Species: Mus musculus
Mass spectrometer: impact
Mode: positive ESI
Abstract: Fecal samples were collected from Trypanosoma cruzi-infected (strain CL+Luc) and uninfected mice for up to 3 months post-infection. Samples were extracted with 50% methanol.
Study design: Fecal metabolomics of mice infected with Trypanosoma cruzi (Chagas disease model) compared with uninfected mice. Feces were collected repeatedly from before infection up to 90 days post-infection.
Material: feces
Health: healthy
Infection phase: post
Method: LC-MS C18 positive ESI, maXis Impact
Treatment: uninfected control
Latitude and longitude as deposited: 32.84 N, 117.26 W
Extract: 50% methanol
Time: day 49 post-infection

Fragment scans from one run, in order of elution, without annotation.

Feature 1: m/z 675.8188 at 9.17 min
S [>40%]: 117.096 133.090 175.137 389.254 447.297 563.377 673.434 673.774 674.111. M [10-40%]: 87.051 99.086 115.080 157.126 233.179 481.269 505.337 539.308 621.420.

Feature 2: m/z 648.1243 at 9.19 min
S [>40%]: 89.066 117.097 133.091 175.137. M [10-40%]: 87.050 99.085 115.080 157.128 177.118 233.178 313.202 389.254 447.299 505.337 507.317 621.425 623.396 645.095.

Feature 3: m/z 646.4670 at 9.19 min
S [>40%]: 115.080 117.096 133.091 175.137. M [10-40%]: 87.051 89.066 99.087 157.127 389.254 391.235 433.281 447.294 505.323 593.388 643.164 643.401 643.673 644.756.

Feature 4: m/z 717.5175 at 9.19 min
S [>40%]: 117.096 175.138 233.178 389.253 447.298 505.335. M [10-40%]: 99.086 108.092 115.083 133.091 157.127 177.118 313.202 448.300 563.375 621.417 664.442 679.461.

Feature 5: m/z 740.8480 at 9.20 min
S [>40%]: 99.086 115.080 117.096 133.091 166.094 175.138 177.116 233.177. M [10-40%]: 89.065 144.083 157.130 447.292 637.416 653.408 667.427 681.435 711.457 737.493.

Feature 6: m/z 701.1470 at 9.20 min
S [>40%]: 99.087 117.096 133.091 175.136 233.180 679.443 698.122 698.456 699.475. M [10-40%]: 87.051 103.044 115.081 157.127 177.118 447.290 461.292 649.429 679.126.

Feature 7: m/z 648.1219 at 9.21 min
S [>40%]: 87.050 89.066 99.086 117.096 133.091 175.137 233.179 331.214 389.253 447.295 505.335. M [10-40%]: 108.091 115.080 157.128 313.199 563.375 621.419 625.379.

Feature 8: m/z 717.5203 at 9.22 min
S [>40%]: 117.096 157.127 175.138 233.180 389.254 447.297 505.336. M [10-40%]: 99.085 108.092 115.080 133.091 331.214 563.378 621.417 664.103 664.440 679.459 714.125.

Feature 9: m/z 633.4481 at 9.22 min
S [>40%]: 117.096 175.139. M [10-40%]: 87.050 99.086 115.080 133.091 157.129 177.116 233.179 389.255 405.243 433.280 447.292 505.338 563.374 630.080 630.413 631.910.

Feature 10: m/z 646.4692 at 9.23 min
S [>40%]: 115.080 117.096 133.092 157.127 175.137 233.180 389.251 393.214 447.296 505.337 563.377 621.417 625.375 644.420 644.756. M [10-40%]: 99.087 440.270 644.083.

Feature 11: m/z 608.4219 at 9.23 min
S [>40%]: 117.096 133.091 175.136 389.253 447.296 449.241 505.340 563.382 605.402 605.735 606.069. M [10-40%]: 99.086 103.044 233.179 313.203 333.155 391.201 565.317.

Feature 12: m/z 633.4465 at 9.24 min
S [>40%]: 117.096 133.090 157.127 175.138 389.255 447.294 505.335. M [10-40%]: 87.050 89.066 99.086 115.080 233.181 313.201 349.184 418.257 563.374 581.350 621.414.
